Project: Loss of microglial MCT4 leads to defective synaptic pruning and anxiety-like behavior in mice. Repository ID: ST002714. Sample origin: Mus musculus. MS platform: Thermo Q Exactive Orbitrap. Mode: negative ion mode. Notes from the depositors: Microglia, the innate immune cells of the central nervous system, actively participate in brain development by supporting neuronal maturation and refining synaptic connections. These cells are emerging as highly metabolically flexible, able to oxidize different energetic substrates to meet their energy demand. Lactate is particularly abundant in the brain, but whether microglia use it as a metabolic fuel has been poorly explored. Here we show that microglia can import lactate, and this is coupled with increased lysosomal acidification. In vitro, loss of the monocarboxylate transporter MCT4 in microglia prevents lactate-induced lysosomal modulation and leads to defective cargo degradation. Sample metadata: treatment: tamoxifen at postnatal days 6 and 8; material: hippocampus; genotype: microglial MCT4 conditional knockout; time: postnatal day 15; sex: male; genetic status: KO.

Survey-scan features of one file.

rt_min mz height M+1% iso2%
0.50 216.853 3.0e4 - -
0.50 158.977 8.1e3 - -
0.50 144.998 6.4e3 - -
0.50 161.912 4.7e3 - -
0.50 218.006 3.8e3 - -
0.51 342.044 8.0e4 - -
0.51 607.173 4.5e4 - -
0.51 240.051 3.4e4 - -
0.51 128.526 2.0e4 - -
0.51 172.060 1.9e4 - -
0.52 216.050 6.2e4 - -
0.52 200.055 4.3e4 - -
0.52 244.046 2.2e4 - -
0.52 108.036 1.1e4 - -
0.52 500.113 6.6e4 - -
0.52 401.050 5.9e4 - -
0.52 370.055 5.7e4 30 -
0.52 289.067 4.6e4 - -
0.52 201.561 4.2e4 - -
0.52 462.066 4.0e4 - -
0.52 175.997 3.8e4 - -
0.52 205.035 3.5e4 - -
0.52 587.029 3.2e4 - -
0.52 404.130 2.9e4 - -
0.52 353.004 2.9e4 - -
0.52 405.008 2.5e4 - -
0.52 159.984 2.3e4 - -
0.52 264.009 2.3e4 - -
0.52 306.057 2.1e4 - -
0.52 320.978 2.0e4 - -
0.52 360.048 1.9e4 - -
0.52 187.009 1.8e4 - -
0.52 290.979 1.7e4 - -
0.52 121.518 1.4e4 - -
0.53 112.039 9.6e4 - -
0.53 232.939 8.9e4 - -
0.53 87.007 8.5e4 - -
0.53 478.130 8.3e4 - -
0.53 282.521 7.0e4 - -
0.53 272.008 6.9e4 - -
0.53 271.971 6.8e4 - -
0.53 479.108 6.6e4 - -
0.53 247.057 6.6e4 - -
0.53 281.044 6.3e4 - -
0.53 67.343 5.8e4 - -
0.53 257.993 5.1e4 - -
0.53 210.028 4.4e4 - -
0.53 421.987 4.4e4 - -
0.53 307.958 4.3e4 - -
0.53 302.099 3.9e4 - -
0.53 402.994 3.9e4 - -
0.53 536.068 3.8e4 - -
0.53 256.043 3.7e4 - -
0.53 387.034 3.7e4 - -
0.53 293.989 3.6e4 - -
0.53 306.939 3.6e4 - -
0.53 137.039 3.5e4 - -
0.53 604.069 3.1e4 - -
0.53 151.526 3.0e4 - -
0.53 293.942 2.9e4 - -
0.53 98.954 2.9e4 - -
0.53 306.040 2.9e4 - -
0.53 243.062 2.8e4 - -
0.53 376.042 2.8e4 - -
0.53 535.036 2.7e4 - -
0.53 100.932 2.6e4 - -
0.53 152.985 2.5e4 - -
0.53 276.963 2.5e4 - -
0.53 99.007 2.4e4 - -
0.53 406.005 2.4e4 - -
0.53 435.118 2.3e4 - -
0.53 99.044 2.1e4 - -
0.53 309.039 2.0e4 - -
0.53 588.074 1.7e4 - -
0.53 167.521 1.7e4 - -
0.53 289.981 1.6e4 - -
0.53 286.050 1.5e4 - -
0.53 289.961 1.2e4 - -
0.53 353.029 1.2e4 - -
0.53 154.995 1.1e4 - -
0.53 176.526 8.3e4 - -
0.53 317.098 6.6e4 - -
0.53 336.050 6.4e4 - -
0.53 85.028 5.7e4 - -
0.53 145.049 5.4e4 - -
0.53 184.985 5.4e4 - -
0.53 231.061 4.6e4 - -
0.53 388.049 4.2e4 - -
0.53 236.023 3.8e4 - -
0.53 306.960 3.3e4 - -
0.53 168.528 2.7e4 - -
0.53 240.018 1.8e4 - -
0.53 204.050 1.7e4 - -
0.53 224.023 1.4e4 - -
0.53 290.944 1.4e4 - -
0.53 258.073 1.1e4 - -
0.54 456.052 4.8e4 - -
0.54 429.019 4.7e4 - -
0.54 519.051 4.4e4 - -
0.54 363.034 3.8e4 - -
0.54 563.112 3.3e4 - -
0.54 338.988 3.3e4 - -
0.54 352.045 2.7e4 - -
0.54 131.034 2.7e4 - -
0.54 231.026 2.5e4 - -
0.54 246.939 2.5e4 - -
0.54 560.079 1.8e4 - -
0.54 201.024 1.3e4 - -
0.54 79.955 8.6e3 - -
0.54 498.076 6.0e4 - -
0.54 306.066 5.6e4 - -
0.54 199.000 5.3e4 - -
0.54 243.027 4.9e4 - -
0.54 489.041 4.6e4 - -
0.54 386.033 2.9e4 - -
0.54 261.038 2.8e4 - -
0.54 356.066 1.4e4 - -
0.55 420.021 9.7e4 - -
0.55 103.002 6.8e4 - -
0.55 164.956 5.9e4 - -
0.55 154.974 5.6e4 - -
0.55 230.990 5.5e4 - -
0.55 398.025 5.2e4 - -
0.55 284.978 4.4e4 - -
0.55 459.031 3.0e4 - -
0.56 424.965 7.4e4 - -
0.56 558.004 7.1e4 - -
0.56 402.037 6.8e4 - -
0.56 197.894 6.6e4 - -
0.56 382.549 5.4e4 - -
0.56 387.009 5.2e4 - -
0.56 198.917 5.1e4 - -
0.56 662.952 4.9e4 - -
0.56 577.058 4.2e4 - -
0.56 517.037 3.8e4 - -
0.56 142.974 3.7e4 - -
0.56 268.983 3.7e4 - -
0.56 80.962 3.6e4 - -
0.56 178.939 3.6e4 - -
0.56 178.883 2.6e4 - -
0.56 86.760 2.2e4 - -
0.56 793.063 9.4e4 - -
0.56 207.014 9.4e4 - -
0.56 189.051 8.5e4 - -
0.56 341.999 7.6e4 - -
0.56 371.014 6.7e4 - -
0.56 203.066 5.2e4 - -
0.56 233.077 5.1e4 - -
0.56 466.998 4.6e4 - -
0.56 363.981 4.2e4 - -
0.56 138.979 4.2e4 - -
0.56 270.073 2.9e4 - -
0.56 198.892 1.3e4 - -
0.57 333.059 9.8e4 - -
0.57 160.060 8.2e4 - -
0.57 331.071 7.0e4 - -
0.57 251.988 5.4e4 - -
0.57 564.975 4.6e4 - -
0.57 193.034 4.5e4 - -
0.57 547.120 4.3e4 - -
0.57 245.971 3.9e4 - -
0.57 533.104 2.8e4 - -
0.57 224.923 2.4e4 - -
0.57 183.969 2.3e4 - -
0.57 279.566 9.0e4 - -
0.57 241.011 8.7e4 - -
0.57 165.039 8.4e4 - -
0.57 274.104 8.3e4 - -
0.57 253.049 8.0e4 - -
0.57 475.988 7.9e4 - -
0.57 320.054 7.3e4 - -
0.57 226.996 7.2e4 - -
0.57 275.125 7.2e4 - -
0.57 433.942 7.0e4 - -
0.57 288.083 7.0e4 - -
0.57 628.082 6.8e4 - -
0.57 99.007 5.4e4 - -
0.57 586.034 4.9e4 - -
0.57 585.076 4.9e4 - -
0.57 258.038 4.7e4 - -
0.57 656.144 4.5e4 - -
0.57 231.098 3.8e4 - -
0.57 446.964 3.7e4 - -
0.57 315.081 3.4e4 - -
0.57 171.040 3.3e4 - -
0.57 301.065 3.2e4 - -
0.57 289.115 3.0e4 - -
0.57 260.088 3.0e4 - -
0.57 290.099 2.9e4 - -
0.57 326.065 2.7e4 - -
0.57 206.001 2.7e4 - -
0.57 219.061 1.9e4 - -
0.58 427.088 9.7e4 - -
0.58 208.985 8.8e4 - -
0.58 530.105 8.8e4 - -
0.58 242.991 8.2e4 - -
0.58 112.953 7.6e4 - -
0.58 116.034 6.9e4 - -
0.58 344.075 6.3e4 - -
0.58 523.074 5.9e4 - -
